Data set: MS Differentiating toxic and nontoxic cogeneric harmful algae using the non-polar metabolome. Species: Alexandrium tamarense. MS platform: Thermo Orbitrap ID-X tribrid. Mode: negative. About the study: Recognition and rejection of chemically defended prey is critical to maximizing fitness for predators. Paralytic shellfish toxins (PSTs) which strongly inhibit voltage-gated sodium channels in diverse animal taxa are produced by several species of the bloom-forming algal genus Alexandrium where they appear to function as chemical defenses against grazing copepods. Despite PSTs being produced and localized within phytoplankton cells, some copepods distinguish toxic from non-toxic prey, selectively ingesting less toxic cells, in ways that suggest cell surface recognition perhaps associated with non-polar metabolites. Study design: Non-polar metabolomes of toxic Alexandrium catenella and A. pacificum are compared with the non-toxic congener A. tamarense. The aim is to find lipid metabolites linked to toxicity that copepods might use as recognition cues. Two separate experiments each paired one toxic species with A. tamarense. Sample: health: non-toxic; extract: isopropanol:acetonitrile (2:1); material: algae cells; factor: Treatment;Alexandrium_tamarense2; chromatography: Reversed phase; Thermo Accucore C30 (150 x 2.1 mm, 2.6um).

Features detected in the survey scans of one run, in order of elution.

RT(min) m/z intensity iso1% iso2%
1.42 309.174 2.6e5 - -
1.42 325.238 2.2e5 - -
1.43 293.213 5.2e5 20 -
1.43 645.343 2.1e5 - -
1.43 173.436 1.0e5 - -
1.44 197.808 4.9e5 - -
1.44 195.811 3.2e5 - -
1.44 199.805 2.0e5 - -
1.45 589.143 1.3e5 - -
1.46 291.197 4.5e5 20 -
1.46 479.266 4.3e5 31 -
1.46 463.271 2.8e5 27 -
1.46 642.331 1.8e5 - -
1.46 821.452 1.5e5 45 -
1.46 558.328 1.4e5 - -
1.46 317.212 1.2e5 - -
1.46 528.355 1.1e5 - -
1.46 365.269 1.1e5 - -
1.47 477.323 1.9e5 38 -
1.47 589.174 1.1e5 - -
1.47 212.911 1.0e5 - -
1.48 478.272 1.9e5 25 -
1.48 200.859 1.5e5 - -
1.48 635.214 1.0e5 - -
1.49 612.953 4.7e5 12 -
1.49 548.273 2.1e5 - -
1.49 275.202 1.4e5 - -
1.50 549.266 2.4e5 30 -
1.50 376.249 1.0e5 - -
1.52 309.174 4.6e5 17 -
1.52 721.365 1.7e5 - -
1.52 551.195 1.1e5 - -
1.52 580.349 6.0e5 42 6
1.52 536.233 1.4e5 - -
1.53 289.181 4.4e5 22 -
1.53 383.280 3.6e5 24 -
1.53 420.229 1.9e5 - -
1.53 422.230 1.5e5 - -
1.54 511.292 2.6e5 - -
1.54 671.349 2.6e5 45 -
1.54 823.467 2.4e5 44 -
1.54 422.255 2.0e5 28 -
1.54 1018.633 1.7e5 55 -
1.54 574.286 1.7e5 - -
1.54 543.186 1.4e5 - -
1.54 517.207 1.1e5 - -
1.55 556.349 1.9e5 33 -
1.55 173.435 1.1e5 - -
1.56 490.243 1.6e5 - -
1.56 409.296 1.1e5 - -
1.57 446.313 2.6e5 28 -
1.57 869.418 1.7e5 54 -
1.58 481.258 1.5e5 - -
1.59 496.306 1.8e5 - -
1.59 574.320 1.2e5 - -
1.59 231.932 1.2e5 - -
1.60 399.275 1.1e5 - -
1.61 353.200 2.5e5 - -
1.61 341.212 2.5e5 - -
1.61 881.418 2.0e5 44 -
1.61 463.217 1.6e5 - -
1.61 405.017 1.2e5 - -
1.61 437.023 1.2e5 - -
1.62 341.004 1.4e5 - -
1.63 469.030 1.3e5 - -
1.64 383.223 1.3e5 - -
1.64 291.008 1.3e5 - -
1.64 455.014 1.2e5 - -
1.64 391.001 1.2e5 - -
1.64 295.228 1.2e5 - -
1.64 373.010 1.4e5 - -
1.67 435.312 2.9e5 - -
1.67 346.144 1.1e5 - -
1.67 705.349 1.0e5 - -
1.68 563.256 1.2e5 - -
1.69 578.248 1.8e5 48 -
1.69 397.227 1.7e5 - -
1.69 249.150 1.5e5 - -
1.70 397.238 2.7e5 20 -
1.70 464.256 1.8e5 31 -
1.70 411.254 1.8e5 - -
1.70 771.381 1.5e5 44 -
1.70 624.238 1.4e5 - -
1.70 720.344 1.4e5 39 -
1.70 466.295 1.3e5 - -
1.70 294.183 1.2e5 - -
1.71 674.352 6.0e5 29 8
1.71 1144.680 1.8e5 62 34
1.71 357.207 1.1e5 - -
1.72 546.345 4.4e5 42 -
1.72 446.245 1.7e5 - -
1.72 886.551 1.6e5 61 -
1.72 397.296 1.4e5 - -
1.72 697.290 1.4e5 - -
1.72 683.401 1.3e5 - -
1.72 382.247 1.3e5 - -
1.72 1021.502 1.0e5 - -
1.73 651.300 5.4e5 34 -
1.73 596.335 3.9e5 32 29
1.73 562.253 3.5e5 - -
1.73 537.381 1.8e5 34 -
1.73 523.365 1.6e5 47 -
1.74 433.181 5.3e5 33 -
1.74 355.285 4.8e5 21 -
1.74 192.989 1.1e5 - -
1.74 213.015 1.1e5 - -
1.74 537.308 1.1e5 - -
1.75 573.283 1.4e5 - -
1.75 441.323 1.2e5 - -
1.76 559.312 5.9e5 30 -
1.76 495.237 2.1e5 35 -
1.76 421.220 1.0e5 - -
1.76 381.243 4.2e5 - -
1.76 250.145 3.3e5 18 -
1.76 666.386 2.9e5 44 -
1.77 577.301 4.5e5 28 -
1.78 369.301 3.1e5 27 -
1.78 339.254 1.4e5 - -
1.78 308.998 1.2e5 - -
1.78 653.301 1.1e5 - -
1.79 392.247 4.8e5 23 -
1.79 805.326 2.6e5 52 -
1.79 170.833 1.8e5 - -
1.79 611.356 1.7e5 36 -
1.79 623.273 1.7e5 - -
1.79 577.284 1.7e5 35 -
1.79 523.350 1.5e5 - -
1.79 172.830 1.2e5 - -
1.80 691.349 5.2e5 43 11
1.80 520.350 4.5e5 25 -
1.80 719.365 2.5e5 39 -
1.80 200.859 2.0e5 - -
1.81 481.258 1.7e5 - -
1.81 707.365 1.3e5 - -
1.81 499.269 1.2e5 - -
1.82 629.257 1.7e5 29 -
1.82 385.296 1.4e5 - -
1.82 515.266 1.4e5 - -
1.82 355.019 1.3e5 - -
1.82 341.269 1.2e5 - -
1.82 1050.537 1.1e5 - -
1.83 383.259 5.1e5 29 -
1.83 859.449 1.4e5 - -
1.83 675.248 1.3e5 - -
1.84 608.380 2.0e5 43 -
1.85 367.285 3.8e5 19 -
1.85 507.274 3.2e5 26 -
1.85 409.239 1.7e5 - -
1.85 313.239 1.6e5 - -
1.85 418.263 1.2e5 - -
1.85 733.394 1.1e5 - -
1.86 340.203 4.1e5 - -
1.86 707.470 3.5e5 48 14
1.86 909.449 2.7e5 63 -
1.86 701.210 1.6e5 50 -
1.86 861.434 1.5e5 66 -
1.86 449.164 1.2e5 - -
1.86 485.283 1.1e5 - -
1.87 159.975 3.3e5 - -
1.87 299.099 1.8e5 - -
1.87 733.380 1.4e5 29 -
1.87 725.379 1.4e5 - -
1.87 784.994 1.4e5 - -
1.87 1049.533 1.3e5 - -
1.87 353.004 1.0e5 - -
1.87 419.302 1.0e5 - -
1.88 297.244 4.4e5 - -
1.88 353.212 2.5e5 34 -
1.88 423.236 2.5e5 - -
1.88 449.236 1.3e5 - -
1.88 524.337 1.2e5 - -
1.88 637.372 1.6e5 - -
1.88 921.449 1.6e5 46 -
1.88 469.354 1.4e5 - -
1.88 506.162 1.2e5 - -
1.88 609.340 1.0e5 - -
1.89 874.605 3.3e5 55 -
1.89 1023.732 1.7e5 52 -
1.89 826.460 1.3e5 - -
1.89 753.410 1.3e5 - -
1.90 869.548 6.3e5 47 14
1.90 823.542 5.4e5 54 17
1.90 377.200 4.3e5 19 -
1.90 395.153 2.6e5 - -
1.90 303.200 1.8e5 - -
1.90 859.519 1.5e5 53 59
1.90 1263.360 1.3e5 - -
1.90 477.126 1.3e5 - -
1.90 923.465 1.2e5 51 -
1.90 835.415 1.0e5 - -
1.91 427.286 2.7e5 22 -
1.91 919.414 2.1e5 54 -
1.91 629.225 1.7e5 - -
1.91 1264.363 1.7e5 - -
1.91 467.338 1.3e5 - -
1.91 443.244 1.1e5 - -
1.91 156.981 1.1e5 - -
1.91 638.367 1.1e5 - -
1.91 935.465 1.0e5 51 -
1.92 307.195 6.0e5 17 -
1.92 483.274 3.1e5 40 -
1.92 353.269 2.7e5 - -
1.92 1247.365 1.8e5 63 -
1.92 891.457 1.7e5 43 -
1.92 305.023 1.0e5 - -
1.93 737.171 3.4e5 45 -
1.93 383.223 2.1e5 - -
1.93 1293.371 1.5e5 120 58
1.93 397.238 1.4e5 - -
1.93 963.386 1.3e5 80 -
1.93 441.138 1.3e5 - -
1.94 367.231 2.4e5 - -
1.94 381.301 2.2e5 - -
1.94 417.211 1.6e5 - -
1.94 451.343 1.6e5 - -
1.94 297.222 1.4e5 - -
1.94 965.398 1.3e5 69 -
1.94 581.300 1.1e5 - -
1.94 659.155 1.0e5 - -
1.94 377.189 1.0e5 - -
1.95 897.372 6.2e5 62 -
1.95 536.345 3.9e5 32 -
1.95 264.161 1.3e5 - -
1.96 1299.541 2.9e5 96 45
1.96 343.227 2.2e5 23 -
1.96 402.114 1.7e5 - -
1.96 851.447 1.3e5 - -
1.97 1158.551 4.6e5 90 28
1.97 739.394 1.1e5 - -
1.98 411.312 1.6e5 - -
1.98 795.418 1.4e5 40 -
1.98 229.196 1.4e5 - -
1.98 828.567 1.4e5 40 -
1.98 495.334 1.2e5 - -
1.98 547.381 1.1e5 - -
1.98 796.450 1.0e5 - -
1.99 425.327 6.5e5 28 -
1.99 475.348 4.5e5 14 -
1.99 274.190 2.5e5 - -
1.99 588.375 2.2e5 49 -
1.99 762.553 1.3e5 - -
1.99 552.332 1.1e5 - -
2.00 602.352 6.5e5 32 -
2.00 509.290 6.3e5 20 -
2.00 476.303 3.6e5 34 -
2.00 664.323 1.1e5 - -
2.00 1310.803 1.1e5 - -
2.00 716.393 3.7e5 76 -
2.00 1513.099 3.5e5 86 46
2.00 369.243 3.1e5 - -
2.00 429.286 2.6e5 32 -
2.00 699.381 2.2e5 - -
2.00 1091.719 1.5e5 82 -
2.00 544.290 1.5e5 41 -
2.00 525.381 1.4e5 - -
2.00 430.297 1.1e5 - -
2.01 1654.089 1.8e5 132 74
2.01 648.343 1.2e5 - -
2.01 1797.083 1.1e5 - -
2.02 524.337 6.1e5 29 35
2.02 629.348 3.6e5 - -
2.02 381.231 2.1e5 - -
2.02 1550.895 1.7e5 75 -
2.02 1305.711 1.7e5 127 -
2.02 1480.400 1.5e5 53 -
2.02 1551.398 1.5e5 - -
2.02 271.228 1.3e5 - -
2.02 1235.216 1.1e5 100 -
2.02 461.364 1.1e5 - -
2.02 457.260 1.0e5 - -
2.03 333.220 4.2e5 20 34
2.03 720.400 2.1e5 43 -
2.03 483.370 1.9e5 41 -
2.03 747.396 1.8e5 62 -
2.03 539.396 1.4e5 - -
2.03 990.533 1.4e5 136 -
2.03 682.295 1.1e5 - -
2.03 507.370 1.1e5 - -
2.04 689.247 1.5e5 55 -
2.04 692.459 1.2e5 - -
2.04 481.354 1.1e5 - -
2.04 451.251 1.1e5 - -
2.04 413.327 1.1e5 - -
2.05 505.303 5.9e5 30 -
2.05 425.252 1.7e5 - -
2.05 759.396 1.7e5 - -
2.05 512.300 1.4e5 - -
2.05 630.351 1.4e5 - -
2.05 678.363 1.3e5 - -
2.05 743.341 1.2e5 - -
2.05 646.417 1.1e5 - -
2.06 386.197 3.8e5 26 -
2.06 339.290 3.5e5 - -
2.06 618.385 2.3e5 53 -
2.06 949.481 2.1e5 48 -
2.06 428.302 1.7e5 - -
2.06 580.339 1.5e5 - -
2.06 773.413 1.4e5 - -
2.06 497.386 1.3e5 - -
2.06 615.332 1.2e5 - -
2.07 734.185 3.6e5 48 -
2.07 404.130 1.5e5 - -
2.07 761.412 1.1e5 - -
2.07 1043.499 1.1e5 79 -
2.07 407.317 1.0e5 - -
2.08 383.328 3.8e5 28 -
2.08 560.380 3.7e5 32 -
2.08 425.258 2.1e5 - -
2.08 661.485 1.9e5 - -
2.09 865.463 4.4e5 41 -
2.09 665.325 3.9e5 58 45
2.09 1269.530 3.0e5 77 41
2.09 275.202 2.9e5 - -
2.09 562.359 2.0e5 - -
2.09 911.505 2.0e5 68 -
2.09 398.336 1.9e5 - -
2.09 915.383 1.5e5 - -
2.09 1279.355 1.2e5 124 -
2.09 1620.039 1.1e5 - -
2.10 790.511 6.1e5 54 -
2.10 538.316 3.9e5 24 -
2.10 756.490 2.4e5 33 -
2.10 699.195 2.4e5 72 -
2.10 939.383 2.3e5 59 -
2.10 469.285 2.0e5 - -
2.10 401.254 1.6e5 - -
2.10 963.496 1.2e5 61 -
2.10 746.359 1.1e5 - -
2.11 351.221 4.8e5 - -
2.11 375.236 2.4e5 - -
2.11 610.473 2.1e5 - -
2.11 707.161 1.3e5 - -
2.11 349.236 1.2e5 - -
2.11 410.236 1.2e5 - -
2.11 513.311 1.0e5 - -
2.12 401.164 5.3e5 - -
2.12 987.515 4.8e5 67 19
2.12 489.278 4.7e5 29 -
2.12 859.451 3.9e5 40 -
2.12 670.417 3.0e5 42 -
2.12 439.343 2.3e5 - -
2.12 501.287 2.1e5 40 -
2.12 156.981 2.0e5 - -
2.12 377.237 1.9e5 - -
2.12 401.235 1.9e5 - -
2.12 896.505 1.9e5 - -
2.12 173.436 1.8e5 - -
2.12 1071.531 1.5e5 75 -
2.12 353.215 1.4e5 - -
2.12 761.461 1.3e5 - -
2.12 707.347 1.3e5 - -
2.12 273.017 1.0e5 - -
2.12 739.394 1.0e5 - -
2.12 368.999 1.0e5 - -
2.12 423.291 5.4e5 29 -
2.12 159.975 4.9e5 - -
2.12 719.140 2.5e5 50 -
2.12 772.501 2.5e5 49 -
2.12 159.979 1.9e5 - -
2.12 669.184 1.7e5 - -
2.12 791.426 1.6e5 - -
2.12 391.252 1.4e5 - -
2.12 875.560 1.3e5 - -
2.12 523.259 1.3e5 - -
2.12 458.162 1.3e5 - -
2.12 1315.535 1.2e5 - -
2.12 869.472 1.2e5 - -
2.12 457.333 1.2e5 - -
2.12 906.559 1.0e5 - -
2.12 1532.025 1.0e5 101 -
2.13 411.348 4.9e5 30 -
2.13 710.505 2.7e5 - -
2.13 369.301 2.7e5 - -
2.13 401.270 1.9e5 - -
2.13 706.380 1.8e5 64 -
2.13 200.859 1.7e5 - -
2.13 735.409 1.6e5 - -
2.13 421.275 1.5e5 - -
2.13 341.269 1.5e5 - -
2.13 510.268 1.2e5 - -
2.13 670.187 1.2e5 - -
2.14 753.410 5.3e5 49 -
2.14 662.346 4.6e5 39 -
2.14 723.417 4.6e5 36 16
2.14 523.305 4.0e5 35 -
2.14 475.268 4.0e5 - -
2.14 501.267 2.9e5 - -
2.14 427.343 2.5e5 - -
2.14 558.192 1.6e5 - -
2.14 466.131 1.6e5 - -
2.14 439.286 1.6e5 43 -
2.14 511.401 1.5e5 - -
2.14 536.361 1.3e5 - -
2.14 341.212 1.3e5 - -
2.14 678.443 1.0e5 - -
2.15 720.352 5.4e5 47 -
2.15 590.346 5.3e5 38 -
2.15 409.332 4.9e5 28 -
2.15 863.447 3.2e5 41 -
2.15 1305.710 3.2e5 91 -
